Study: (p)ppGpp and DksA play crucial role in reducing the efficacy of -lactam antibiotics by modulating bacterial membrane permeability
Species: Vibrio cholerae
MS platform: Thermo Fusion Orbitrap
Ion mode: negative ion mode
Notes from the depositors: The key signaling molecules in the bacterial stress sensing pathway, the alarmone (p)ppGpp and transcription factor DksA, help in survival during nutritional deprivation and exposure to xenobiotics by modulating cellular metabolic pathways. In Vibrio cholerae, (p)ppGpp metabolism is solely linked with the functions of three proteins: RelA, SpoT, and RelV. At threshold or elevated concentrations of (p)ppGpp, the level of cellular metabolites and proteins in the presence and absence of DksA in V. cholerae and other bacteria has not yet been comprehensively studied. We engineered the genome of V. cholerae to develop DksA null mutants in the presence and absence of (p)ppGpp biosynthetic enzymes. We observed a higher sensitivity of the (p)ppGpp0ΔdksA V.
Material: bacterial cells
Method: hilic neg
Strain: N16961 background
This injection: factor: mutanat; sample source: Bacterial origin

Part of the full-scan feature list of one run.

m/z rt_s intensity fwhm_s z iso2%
244.0828 297 5.1e4 14 1 -
187.0724 297 2.6e4 9 - -
344.1829 297 2.1e4 18 - -
395.9882 297 1.5e4 34 - -
133.0154 297 1.5e4 28 - -
541.8564 297 1.4e4 25 - -
507.8768 297 1.4e4 23 - -
489.9056 297 1.3e4 21 - -
753.0128 297 1.3e4 20 - -
788.9714 297 1.3e4 20 - -
376.0200 297 1.2e4 27 - -
539.8591 297 9.5e3 36 - -
433.9444 297 8.6e3 18 - -
733.0440 297 8.6e3 12 - -
900.8793 297 8.5e3 21 - -
772.9972 297 5.2e3 14 - -
488.0208 297 5.1e3 16 - -
465.9263 299 4.9e4 32 1 -
505.8795 299 3.4e4 25 - -
503.8823 299 2.9e4 27 - -
506.0933 299 1.5e4 9 - -
451.9497 299 1.5e4 21 - -
468.1374 299 1.4e4 7 - -
579.8120 299 1.4e4 21 - -
525.8823 299 1.1e4 21 - -
543.8536 299 1.0e4 21 - -
581.8095 299 9.9e3 21 - -
577.8149 299 9.3e3 23 - -
175.0724 299 8.6e3 36 - -
326.1878 299 8.3e3 183 - -
693.7157 299 7.8e3 12 - -
613.7916 299 7.2e3 16 - -
561.8409 299 6.6e3 16 - -
378.0171 299 6.5e3 25 - -
529.9240 299 6.5e3 21 - -
414.0881 299 6.1e3 20 - -
599.8151 299 6.1e3 21 - -
882.9067 299 5.6e3 12 - -
438.0203 299 5.5e3 23 - -
673.7472 299 5.2e3 11 - -
745.5033 301 3.9e4 7 - -
339.2001 301 3.6e4 11 - -
717.4717 301 3.5e4 7 - -
375.2755 301 2.7e4 9 - -
365.2466 301 2.2e4 5 - -
403.3067 301 1.6e4 9 - -
450.2629 301 1.5e4 5 - -
478.2942 301 1.3e4 9 - -
452.2786 301 1.2e4 14 - -
686.1421 301 1.2e4 16 - -
691.7187 301 1.2e4 14 - -
487.9083 301 1.1e4 34 - -
580.0261 301 1.0e4 13 - -
615.7891 301 1.0e4 25 - -
412.0910 301 9.9e3 37 - -
563.8383 301 7.4e3 23 - -
689.7213 301 6.7e3 23 - -
154.0369 301 6.7e3 53 - -
675.7450 301 6.4e3 20 - -
653.7451 301 5.2e3 20 - -
258.9783 303 2.1e4 14 - -
406.1356 303 1.0e4 7 - -
347.8843 303 9.4e3 14 - -
309.9106 303 9.1e3 13 - -
345.8873 303 8.5e3 13 - -
79.0551 303 6.7e3 11 - -
124.0402 303 4.8e3 18 - -
223.0015 304 6.2e4 14 - -
296.9341 304 4.5e4 12 - -
370.8667 304 2.2e4 12 - -
372.8640 304 1.8e4 11 - -
201.1245 304 1.7e4 9 - -
144.0453 304 1.7e4 99 - -
298.9315 304 1.7e4 11 - -
280.9603 304 1.6e4 11 - -
207.0275 304 1.3e4 11 - -
284.9710 304 1.0e4 12 - -
274.1412 304 9.6e3 20 - -
260.9755 304 9.5e3 9 - -
356.8900 304 8.0e3 7 - -
263.8896 304 7.5e3 34 - -
187.1088 304 7.3e3 18 - -
448.7940 304 7.2e3 7 - -
130.9573 304 7.1e3 50 - -
290.8406 304 6.8e3 20 - -
522.7267 304 6.8e3 9 - -
224.9997 304 5.4e3 9 - -
446.7967 306 1.5e4 13 - -
520.7292 306 1.3e4 7 - -
354.8929 306 1.2e4 9 - -
444.7993 306 9.6e3 11 - -
430.8228 306 7.5e3 9 - -
140.9860 306 7.1e3 154 - -
137.9178 306 7.0e3 23 - -
504.7552 306 6.8e3 7 - -
174.0124 306 6.5e3 28 - -
179.0116 306 5.7e3 9 - -
518.7321 306 5.6e3 7 - -
145.0505 308 3.2e4 16 - -
117.9285 308 7.0e3 23 - -
